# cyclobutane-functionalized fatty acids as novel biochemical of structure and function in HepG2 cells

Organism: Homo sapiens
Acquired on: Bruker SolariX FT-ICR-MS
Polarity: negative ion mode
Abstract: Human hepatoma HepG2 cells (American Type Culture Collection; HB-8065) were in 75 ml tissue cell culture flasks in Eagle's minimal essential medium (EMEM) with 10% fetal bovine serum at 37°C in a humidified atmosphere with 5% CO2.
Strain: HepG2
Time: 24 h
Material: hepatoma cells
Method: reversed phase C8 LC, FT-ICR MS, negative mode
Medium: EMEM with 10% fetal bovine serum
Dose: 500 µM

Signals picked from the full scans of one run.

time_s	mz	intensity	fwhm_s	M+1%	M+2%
2691	751.514	1.3e5	76	-	-
2692	857.650	7.6e4	5	-	-
2699	258.858	7.1e4	9	-	-
2700	1024.758	8.6e4	6	-	-
2702	981.097	1.0e5	16	-	-
2707	870.523	1.2e5	9	-	-
2709	649.708	6.9e4	6	-	-
2711	778.531	1.3e5	34	-	-
2714	223.036	6.0e4	7	-	-
2717	718.523	7.6e4	7	-	-
2718	778.531	1.3e5	8	-	-
2727	870.523	8.6e4	13	-	-
2728	649.730	9.2e4	7	-	-
2732	855.570	8.5e4	17	-	-
2735	778.531	1.4e5	30	-	-
2735	669.085	7.2e4	4	-	-
2735	828.084	6.8e4	13	-	-
2737	669.058	6.7e4	10	-	-
2739	459.196	8.6e4	16	-	-
2740	981.097	9.8e4	4	-	-
2743	804.558	1.2e5	57	-	-
2750	830.564	8.3e4	6	-	-
2756	857.651	1.0e5	6	-	-
2764	778.531	1.3e5	7	-	-
2765	806.571	8.4e4	13	-	-
2766	223.036	5.6e4	5	-	-
2769	1452.931	1.3e5	12	-	-
2769	751.514	1.2e5	21	-	-
2779	749.563	1.0e5	12	-	-
2779	459.196	9.7e4	10	-	-
2780	806.570	1.2e5	11	-	-
2783	223.036	5.8e4	16	-	-
2786	258.858	5.5e4	22	-	-
2790	981.098	1.3e5	15	-	-
2796	751.515	1.2e5	11	-	-
2797	748.550	6.9e4	7	-	-
2798	649.750	6.8e4	9	-	-
2801	806.571	6.8e4	10	-	-
2803	857.652	1.1e5	8	-	-
2809	982.096	9.1e4	7	-	-
2814	778.531	9.7e4	13	-	-
2816	751.515	1.1e5	25	-	-
2819	981.097	1.3e5	15	-	-
2821	669.057	6.6e4	9	-	-
2826	223.036	5.7e4	8	-	-
2830	870.524	1.1e5	14	-	-
2832	459.196	7.1e4	13	-	-
2842	981.098	9.9e4	4	-	-
2851	981.098	1.2e5	24	-	-
2855	870.523	1.2e5	13	-	-
2871	855.572	1.1e5	11	-	-
2876	981.099	1.2e5	6	-	-
2878	459.196	1.1e5	7	-	-
2880	806.571	9.2e4	14	-	-
2881	855.571	9.1e4	7	-	-
2885	778.532	1.1e5	11	-	-
2889	870.523	1.2e5	13	-	-
2890	751.515	1.2e5	25	-	-
2896	778.531	1.3e5	28	-	-
2896	806.572	9.9e4	7	-	-
2899	830.560	8.5e4	9	-	-
2899	793.514	6.2e4	12	-	-
2907	223.036	7.0e4	9	-	-
2913	806.571	1.1e5	10	-	-
2913	845.511	9.9e4	4	-	-
2914	855.571	1.3e5	14	-	-
2915	804.558	1.1e5	29	-	-
2918	819.528	8.7e4	11	-	-
2923	845.513	8.1e4	10	-	-
2925	1426.909	1.2e5	13	-	-
2925	778.531	1.0e5	18	-	-
2931	1425.910	1.2e5	10	-	-
2932	1427.926	1.0e5	5	-	-
2934	459.196	1.2e5	10	-	-
2935	792.521	8.8e4	9	-	-
2940	806.571	1.0e5	14	-	-
2940	750.567	9.6e4	8	-	-
2943	870.523	1.2e5	20	-	-
2944	751.514	1.2e5	30	-	-
2945	981.097	8.6e4	6	-	-
2947	792.519	9.9e4	10	-	-
2948	275.047	6.0e4	4	-	-
2950	749.566	8.0e4	7	-	-
2956	870.523	8.7e4	5	-	-
2957	793.513	9.0e4	18	-	-
2960	459.196	1.1e5	17	-	-
2961	806.572	9.8e4	8	-	-
2962	981.099	1.1e5	8	-	-
2965	671.078	6.1e4	6	-	-
2966	855.571	1.3e5	41	-	-
2966	857.651	1.3e5	30	-	-
2967	1428.931	1.3e5	7	-	-
2968	792.520	8.8e4	8	-	-
2969	751.515	9.6e4	11	-	-
2970	819.529	1.1e5	11	-	-
2970	807.574	6.5e4	4	-	-
2971	804.557	1.2e5	13	-	-
2977	845.513	9.6e4	7	-	-
2984	870.523	1.4e5	30	-	-
2985	981.098	1.3e5	47	-	-
